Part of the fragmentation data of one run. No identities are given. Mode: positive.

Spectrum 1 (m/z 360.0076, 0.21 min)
(97.0301 17%)
(127.0392 15%)
(146.0227 11%)
(158.9958 9%)
(161.0290 8%)
(170.0303 13%)
(170.9994 8%)
(173.0267 10%)
(182.0336 34%)
(185.0159 11%)
(191.0386 100%)
(200.0426 19%)
(201.0103 10%)
(219.0193 16%)
(237.0293 13%)
(261.0283 46%)
(263.0569 26%)
(272.0627 25%)
(279.0401 44%)
(280.0442 9%)
(281.0698 11%)
(321.0504 13%)

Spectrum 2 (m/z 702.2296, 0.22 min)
(127.0387 2%)
(145.0501 10%)
(163.0604 27%)
(191.0399 5%)
(263.0606 6%)
(272.0664 12%)
(281.0696 7%)
(321.0518 3%)
(325.1122 14%)
(343.1236 4%)
(344.0859 2%)
(353.0913 14%)
(362.0969 100%)
(363.1016 6%)
(365.1054 84%)
(366.1072 2%)

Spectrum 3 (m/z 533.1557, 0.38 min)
(182.0325 19%)
(191.0383 39%)
(200.0445 25%)
(209.0476 5%)
(242.0528 5%)
(251.0651 3%)
(254.0550 4%)
(261.0276 10%)
(263.0610 36%)
(272.0659 43%)
(279.0375 15%)
(281.0698 30%)
(302.0775 3%)
(321.0502 17%)
(323.0824 3%)
(332.0848 3%)
(344.0853 14%)
(353.0934 43%)
(362.0974 100%)
(363.0581 4%)
(363.0982 13%)
(381.0682 4%)

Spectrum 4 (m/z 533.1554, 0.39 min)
(97.0261 2%)
(161.0289 2%)
(182.0338 18%)
(191.0390 36%)
(200.0454 22%)
(242.0543 6%)
(251.0607 5%)
(261.0301 8%)
(263.0600 23%)
(272.0656 43%)
(274.0630 3%)
(279.0388 10%)
(281.0706 20%)
(321.0515 13%)
(332.0852 3%)
(344.0863 15%)
(353.0936 45%)
(354.0931 3%)
(362.0972 100%)
(363.0624 3%)
(363.0994 9%)
(381.0687 3%)

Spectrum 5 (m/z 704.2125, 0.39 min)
(145.0501 5%)
(163.0602 15%)
(281.0708 2%)
(325.1131 5%)
(353.0921 4%)
(362.0970 30%)
(363.1005 2%)
(365.1058 100%)
(366.1090 7%)

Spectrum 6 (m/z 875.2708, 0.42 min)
(353.0905 6%)
(362.0964 100%)
(363.0977 9%)
(364.0929 3%)
(533.1552 12%)
(533.6546 3%)
(534.1577 2%)

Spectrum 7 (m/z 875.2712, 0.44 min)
(353.0905 4%)
(362.0968 100%)
(363.0980 8%)
(533.1548 11%)
(533.6589 6%)

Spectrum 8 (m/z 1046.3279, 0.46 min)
(145.0514 2%)
(163.0611 5%)
(325.1133 6%)
(343.1231 5%)
(360.1497 2%)
(362.0966 100%)
(363.0984 7%)
(365.1053 17%)
(533.1553 43%)
(533.6557 17%)
(534.1614 6%)

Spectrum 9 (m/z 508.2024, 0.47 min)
(107.0510 2%)
(120.0810 100%)
(121.0873 5%)
(131.0495 5%)
(145.0498 3%)
(149.0607 7%)
(163.0600 5%)
(166.0856 69%)
(167.0912 7%)
(168.0929 2%)
(200.0414 3%)
(365.1054 15%)
(381.0834 2%)

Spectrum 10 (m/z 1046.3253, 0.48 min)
(163.0616 3%)
(325.1140 7%)
(343.1254 4%)
(362.0975 100%)
(363.1004 7%)
(365.1047 14%)
(366.1089 2%)
(533.1547 43%)
(533.6569 14%)
(534.1569 4%)
(534.6592 2%)
(704.2128 2%)

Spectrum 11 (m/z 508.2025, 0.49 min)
(103.0560 4%)
(107.0443 3%)
(120.0808 100%)
(121.0841 10%)
(131.0496 12%)
(138.0538 5%)
(145.0486 4%)
(149.0611 8%)
(163.0598 8%)
(166.0854 71%)
(167.0881 13%)
(168.0900 2%)
(264.1047 3%)
(301.0222 2%)
(347.0988 2%)
(365.1025 19%)

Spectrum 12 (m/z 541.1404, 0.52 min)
(97.0326 13%)
(145.0525 11%)
(163.0577 11%)
(174.9729 12%)
(202.9620 8%)
(216.9759 11%)
(234.9906 11%)
(277.0022 100%)
(277.0795 10%)
(288.9985 18%)
(295.0088 28%)
(296.0110 10%)
(319.0125 9%)
(337.0206 24%)
(352.0724 10%)
(361.0778 9%)
(369.0847 8%)
(370.0789 11%)
(379.0335 32%)
(397.0431 55%)
(398.0453 9%)
(399.0471 10%)

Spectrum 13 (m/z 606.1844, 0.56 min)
(155.0288 5%)
(180.0395 5%)
(182.0309 10%)
(200.0418 5%)
(261.0340 11%)
(263.0660 5%)
(264.0680 9%)
(272.0655 44%)
(273.0671 7%)
(281.0375 6%)
(281.0735 11%)
(321.0573 5%)
(325.0904 7%)
(336.0939 10%)
(344.0879 7%)
(345.0859 6%)
(353.0946 11%)
(362.0956 100%)
(363.0985 5%)
(365.0993 12%)
(406.1159 6%)
(435.1252 54%)

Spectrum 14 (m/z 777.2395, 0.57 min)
(264.0647 4%)
(272.0619 7%)
(274.0533 2%)
(276.9976 14%)
(281.0719 3%)
(295.0126 4%)
(302.0759 2%)
(337.0226 7%)
(353.0797 3%)
(354.1000 3%)
(362.0981 49%)
(362.3246 2%)
(363.1004 2%)
(397.0332 5%)
(433.0193 19%)
(434.0190 4%)
(435.0272 4%)
(435.1266 100%)
(436.1266 10%)
(437.1329 4%)
(483.0856 3%)
(606.1720 3%)

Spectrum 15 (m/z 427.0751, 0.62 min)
(98.9787 14%)
(155.9890 6%)
(158.9996 7%)
(170.9972 14%)
(177.0067 20%)
(182.9952 7%)
(183.0485 6%)
(185.0102 6%)
(189.0086 9%)
(191.0267 6%)
(201.0076 11%)
(219.0219 9%)
(231.0227 7%)
(237.0292 16%)
(238.0313 11%)
(261.0299 57%)
(263.0592 7%)
(272.0689 13%)
(279.0375 100%)
(280.0461 13%)
(297.0515 10%)
(353.0920 11%)

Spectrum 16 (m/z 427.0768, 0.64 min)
(138.0625 7%)
(158.9986 10%)
(166.0155 9%)
(170.9968 18%)
(172.0007 17%)
(177.0081 9%)
(179.0053 6%)
(182.0317 10%)
(189.0079 25%)
(191.0361 12%)
(192.0533 7%)
(201.0037 25%)
(202.0148 8%)
(219.0180 24%)
(255.0349 10%)
(261.0276 88%)
(262.0323 7%)
(272.0590 7%)
(279.0408 100%)
(280.0414 11%)
(289.9992 8%)
(297.0478 22%)

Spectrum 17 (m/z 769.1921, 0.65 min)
(261.0268 35%)
(279.0364 35%)
(281.0789 6%)
(291.0394 7%)
(321.0500 79%)
(323.0543 8%)
(348.0122 7%)
(362.0972 7%)
(365.1008 10%)
(366.1132 10%)
(367.1294 7%)
(393.0706 13%)
(427.0773 48%)
(428.0823 19%)
(443.0155 7%)
(483.1020 100%)
(484.1044 34%)
(485.1017 7%)
(603.1418 60%)
(604.1553 9%)
(612.1387 6%)
(622.0140 10%)

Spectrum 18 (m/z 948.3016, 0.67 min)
(147.0759 3%)
(272.0601 3%)
(280.9990 3%)
(321.0522 3%)
(333.0610 3%)
(340.0851 3%)
(362.0923 26%)
(365.1028 11%)
(365.2200 4%)
(435.1247 100%)
(436.1285 11%)
(437.1145 6%)
(437.6510 4%)
(543.1144 3%)
(555.1157 3%)
(594.0618 3%)
(606.1882 13%)
(606.6804 9%)
(607.1818 4%)
(637.2044 3%)
(702.2269 3%)
(843.1312 4%)

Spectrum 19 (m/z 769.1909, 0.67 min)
(193.0266 7%)
(261.0284 12%)
(279.0351 25%)
(280.0610 6%)
(321.0060 6%)
(321.0455 35%)
(322.0754 5%)
(358.0848 6%)
(365.1059 15%)
(366.1100 6%)
(387.0661 7%)
(393.0648 5%)
(400.0366 5%)
(427.0773 35%)
(440.4491 5%)
(483.1004 100%)
(488.1177 7%)
(492.1201 5%)
(543.1285 8%)
(560.5413 5%)
(603.1427 13%)
(604.1534 9%)

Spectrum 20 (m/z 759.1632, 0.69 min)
(142.9895 7%)
(261.0266 45%)
(279.0385 26%)
(280.0485 8%)
(321.0502 70%)
(322.0511 10%)
(349.0544 10%)
(362.0919 16%)
(366.1063 7%)
(397.0408 8%)
(417.0450 47%)
(417.2001 8%)
(421.0379 7%)
(435.0577 40%)
(436.0586 12%)
(437.0645 7%)
(483.1028 100%)
(484.0994 15%)
(521.0516 9%)
(543.1220 15%)
(603.1447 55%)
(604.1552 10%)

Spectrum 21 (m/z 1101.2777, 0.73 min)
(321.0459 6%)
(365.1017 24%)
(417.0502 18%)
(427.0677 5%)
(435.0581 33%)
(483.0959 15%)
(529.5983 10%)
(543.1219 8%)
(603.1494 100%)
(604.1442 13%)
(605.1422 8%)
(652.4651 5%)
(664.1660 6%)
(684.9905 5%)
(722.5596 5%)
(723.1848 24%)
(735.6433 6%)
(759.1567 31%)
(760.1609 12%)
(761.1617 32%)
(807.0426 5%)
(865.0952 7%)

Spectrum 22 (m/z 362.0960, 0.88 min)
(101.0253 68%)
(119.0184 45%)
(143.1145 46%)
(145.0477 60%)
(146.0205 56%)
(147.0320 48%)
(156.0354 50%)
(165.0089 72%)
(172.0031 49%)
(182.0333 87%)
(191.0347 100%)
(200.0403 54%)
(201.0149 47%)
(202.0142 48%)
(203.0458 73%)
(219.0405 51%)
(248.0471 53%)
(249.0255 48%)
(250.1524 46%)
(261.0345 54%)
(293.0707 60%)
(347.0916 47%)

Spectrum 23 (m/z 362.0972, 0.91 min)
(85.0311 79%)
(97.0222 28%)
(127.0514 31%)
(145.0485 50%)
(160.0171 28%)
(170.9954 42%)
(182.9954 26%)
(191.0430 56%)
(200.0495 44%)
(203.0159 31%)
(204.9294 27%)
(205.0089 26%)
(213.0037 33%)
(261.0320 52%)
(263.0598 27%)
(279.0456 100%)
(284.9350 36%)
(305.0839 34%)
(316.9305 29%)
(335.0914 27%)
(337.9254 30%)
(347.1013 47%)

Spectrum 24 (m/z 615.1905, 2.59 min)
(290.9403 2%)
(301.0723 12%)
(302.0823 3%)
(307.9957 2%)
(312.9510 2%)
(320.9828 2%)
(337.1041 100%)
(338.1101 23%)
(375.9820 3%)
(387.0045 2%)
(399.9523 2%)
(402.0221 4%)
(433.5254 2%)
(440.9949 3%)
(465.0797 2%)
(483.9675 3%)
(491.0172 2%)
(496.7140 3%)

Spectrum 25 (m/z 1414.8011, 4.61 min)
(183.1489 60%)
(185.1678 41%)
(211.1440 53%)
(213.1605 43%)
(226.1208 22%)
(310.2140 100%)
(354.1741 32%)
(395.3023 42%)
(423.2939 40%)
(453.2491 21%)
(552.3138 17%)
(572.3312 14%)
(686.8854 15%)
(762.4448 13%)
(862.4694 20%)
(1143.6484 18%)
(1144.6661 13%)
(1361.2734 25%)
(1361.4769 13%)
(1361.5302 16%)
(1362.0126 20%)
(1414.7965 47%)

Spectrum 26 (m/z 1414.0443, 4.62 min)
(183.1490 57%)
(185.1695 20%)
(211.1445 28%)
(213.1595 40%)
(226.1181 26%)
(310.2145 100%)
(311.2132 20%)
(354.1749 28%)
(395.3051 18%)
(415.2603 24%)
(423.2927 25%)
(425.2560 18%)
(453.2650 32%)
(552.3133 18%)
(862.4690 20%)
(875.5286 15%)
(1143.6580 14%)
(1144.6566 20%)
(1360.9983 14%)
(1361.5200 27%)
(1361.7692 14%)
(1414.0530 38%)

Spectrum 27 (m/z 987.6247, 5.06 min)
(183.1485 42%)
(198.1242 21%)
(205.1163 16%)
(211.1447 36%)
(226.1196 100%)
(252.1135 15%)
(323.1682 20%)
(327.1668 14%)
(354.1735 23%)
(408.2515 15%)
(436.2586 29%)
(453.2436 23%)
(507.2272 24%)
(511.2856 26%)
(533.3030 15%)
(598.3040 17%)
(624.3683 32%)
(631.8716 14%)
(640.3787 34%)
(640.8898 18%)
(697.3733 15%)
(903.0056 16%)

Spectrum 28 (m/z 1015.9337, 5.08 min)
(101.0688 14%)
(183.1473 27%)
(201.1256 14%)
(211.1427 18%)
(226.1171 100%)
(230.1121 16%)
(282.1806 14%)
(323.1660 35%)
(327.1632 17%)
(342.1848 19%)
(354.1793 15%)
(436.2672 19%)
(440.2534 18%)
(598.2944 18%)
(624.3668 17%)
(631.3705 20%)
(640.3841 21%)
(640.8800 19%)
(721.4178 17%)
(742.2186 15%)
(862.4891 18%)
(983.5671 16%)

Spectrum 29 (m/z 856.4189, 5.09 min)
(101.0725 17%)
(136.0790 14%)
(183.1498 20%)
(200.1406 15%)
(211.1430 51%)
(212.1421 19%)
(217.1361 15%)
(226.1194 100%)
(226.1559 22%)
(245.1254 14%)
(309.1577 13%)
(323.1689 26%)
(354.1819 26%)
(436.2597 26%)
(453.2418 16%)
(565.3121 12%)
(598.2987 19%)
(624.3714 15%)
(640.3733 19%)
(640.8811 33%)
(753.4418 16%)
(770.4782 13%)

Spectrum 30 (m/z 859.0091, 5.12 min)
(110.0716 13%)
(183.1512 33%)
(198.1225 21%)
(211.1457 34%)
(217.1331 20%)
(226.1174 100%)
(226.1537 15%)
(245.1258 16%)
(257.1241 14%)
(309.1497 12%)
(323.1748 26%)
(354.1796 31%)
(396.2213 17%)
(444.2342 25%)
(453.2463 11%)
(507.2184 19%)
(511.2793 12%)
(533.3096 13%)
(624.3666 20%)
(640.3594 22%)
(697.3615 14%)
(753.4348 15%)

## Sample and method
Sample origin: Homo sapiens
Acquired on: maXis
Sample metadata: method: positive ESI, C18 RP-UPLC, maXis Impact, 10 uL injection; material: breast milk; clinical group: healthy; extract: methanol-water (4:1)
